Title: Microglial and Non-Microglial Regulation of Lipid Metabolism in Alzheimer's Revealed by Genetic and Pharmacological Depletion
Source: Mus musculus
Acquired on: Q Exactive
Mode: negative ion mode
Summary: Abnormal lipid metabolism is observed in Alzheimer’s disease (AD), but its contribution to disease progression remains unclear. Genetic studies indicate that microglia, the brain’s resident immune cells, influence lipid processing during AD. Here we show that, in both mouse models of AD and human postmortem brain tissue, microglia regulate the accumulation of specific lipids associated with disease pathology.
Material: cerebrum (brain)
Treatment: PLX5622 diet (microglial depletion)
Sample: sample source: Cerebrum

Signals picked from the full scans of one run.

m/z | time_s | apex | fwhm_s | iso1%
677.296 | 27 | 7.5e4 | 2 | 31
695.263 | 27 | 7.1e4 | 2 | 51
555.223 | 27 | 4.2e4 | 5 | 29
739.243 | 27 | 3.4e4 | 2 | -
587.218 | 27 | 3.2e4 | 2 | 33
789.362 | 27 | 2.1e4 | 2 | -
744.954 | 27 | 1.9e4 | 2 | -
651.244 | 27 | 1.8e4 | 3 | -
565.208 | 27 | 1.7e4 | 2 | -
567.281 | 27 | 1.7e4 | 3 | -
791.355 | 27 | 1.6e4 | 2 | -
579.226 | 27 | 1.6e4 | 2 | -
557.182 | 28 | 9.1e4 | 2 | -
559.290 | 28 | 3.2e4 | 6 | -
555.295 | 28 | 2.8e4 | 6 | -
761.330 | 28 | 2.6e4 | 2 | -
557.264 | 28 | 2.4e4 | 7 | -
633.233 | 28 | 2.2e4 | 3 | 52
643.254 | 28 | 2.1e4 | 3 | 43
713.273 | 28 | 1.8e4 | 3 | 52
557.251 | 28 | 1.6e4 | 6 | -
794.950 | 28 | 1.6e4 | 3 | -
640.264 | 28 | 1.9e4 | 3 | -
834.567 | 31 | 1.7e4 | 4 | -
812.533 | 31 | 1.9e4 | 5 | -
838.540 | 32 | 2.9e4 | 2 | -
937.805 | 32 | 2.6e4 | 5 | -
834.567 | 33 | 4.1e4 | 4 | 51
776.556 | 33 | 2.0e4 | 9 | -
710.970 | 33 | 3.1e4 | 5 | -
830.533 | 33 | 2.5e4 | 4 | -
729.012 | 33 | 1.9e4 | 7 | -
914.581 | 33 | 1.7e4 | 6 | -
874.605 | 34 | 3.7e4 | 8 | -
678.463 | 34 | 3.1e4 | 6 | -
758.531 | 34 | 2.6e4 | 12 | -
785.550 | 34 | 2.0e4 | 5 | -
888.620 | 35 | 1.4e6 | 8 | -
778.512 | 35 | 1.3e6 | 12 | 45
786.526 | 35 | 7.3e5 | 23 | -
839.560 | 35 | 3.4e5 | 12 | 27
790.548 | 35 | 2.5e5 | 8 | -
891.640 | 35 | 1.9e5 | 8 | -
701.510 | 35 | 1.9e5 | 8 | -
806.544 | 35 | 1.6e5 | 8 | -
907.635 | 35 | 1.5e5 | 5 | -
909.546 | 35 | 1.2e5 | 12 | -
860.589 | 35 | 1.0e5 | 8 | 45
814.558 | 35 | 1.0e5 | 12 | -
886.603 | 35 | 9.0e4 | 8 | -
813.547 | 35 | 5.5e4 | 12 | -
762.505 | 35 | 5.2e4 | 6 | -
844.605 | 35 | 5.0e4 | 5 | -
880.608 | 35 | 4.2e4 | 8 | -
711.978 | 35 | 3.3e4 | 4 | -
596.469 | 35 | 3.3e4 | 5 | -
685.515 | 35 | 3.0e4 | 2 | -
630.375 | 35 | 2.9e4 | 2 | -
870.620 | 35 | 2.6e4 | 8 | -
877.588 | 35 | 2.6e4 | 7 | -
746.469 | 35 | 2.5e4 | 6 | -
729.542 | 35 | 2.4e4 | 13 | -
699.476 | 35 | 2.2e4 | 6 | -
758.970 | 35 | 2.2e4 | 5 | -
830.590 | 35 | 2.1e4 | 8 | 70
754.573 | 35 | 1.9e4 | 6 | -
729.560 | 35 | 1.8e4 | 7 | -
764.008 | 35 | 1.8e4 | 6 | -
885.501 | 35 | 1.7e4 | 6 | -
797.488 | 35 | 1.7e4 | 3 | -
812.578 | 35 | 1.6e4 | 6 | -
846.525 | 35 | 1.5e4 | 8 | -
788.542 | 37 | 2.8e6 | 12 | 45
889.623 | 37 | 7.5e5 | 4 | 56
878.600 | 37 | 4.4e5 | 4 | 54
906.631 | 37 | 3.9e5 | 4 | -
904.615 | 37 | 3.3e5 | 4 | 47
749.491 | 37 | 3.0e5 | 2 | 90
737.491 | 37 | 2.6e5 | 3 | 89
761.491 | 37 | 2.5e5 | 2 | 87
620.417 | 37 | 2.5e5 | 4 | -
816.574 | 37 | 2.4e5 | 8 | 50
736.483 | 37 | 2.4e5 | 2 | -
748.483 | 37 | 2.1e5 | 2 | 91
724.484 | 37 | 2.0e5 | 2 | 83
862.605 | 37 | 1.8e5 | 3 | 56
735.476 | 37 | 1.6e5 | 4 | -
760.484 | 37 | 1.5e5 | 4 | 96
747.477 | 37 | 1.3e5 | 4 | 100
892.615 | 37 | 1.2e5 | 4 | 56
723.978 | 37 | 1.0e5 | 2 | -
772.986 | 37 | 1.0e5 | 3 | 149
713.491 | 37 | 9.1e4 | 3 | 81
620.918 | 37 | 7.8e4 | 3 | -
842.588 | 37 | 7.8e4 | 4 | 52
762.999 | 37 | 7.6e4 | 2 | -
759.477 | 37 | 7.5e4 | 3 | 87
784.484 | 37 | 7.3e4 | 4 | 82
834.566 | 37 | 7.0e4 | 4 | 48
876.585 | 37 | 6.7e4 | 4 | -
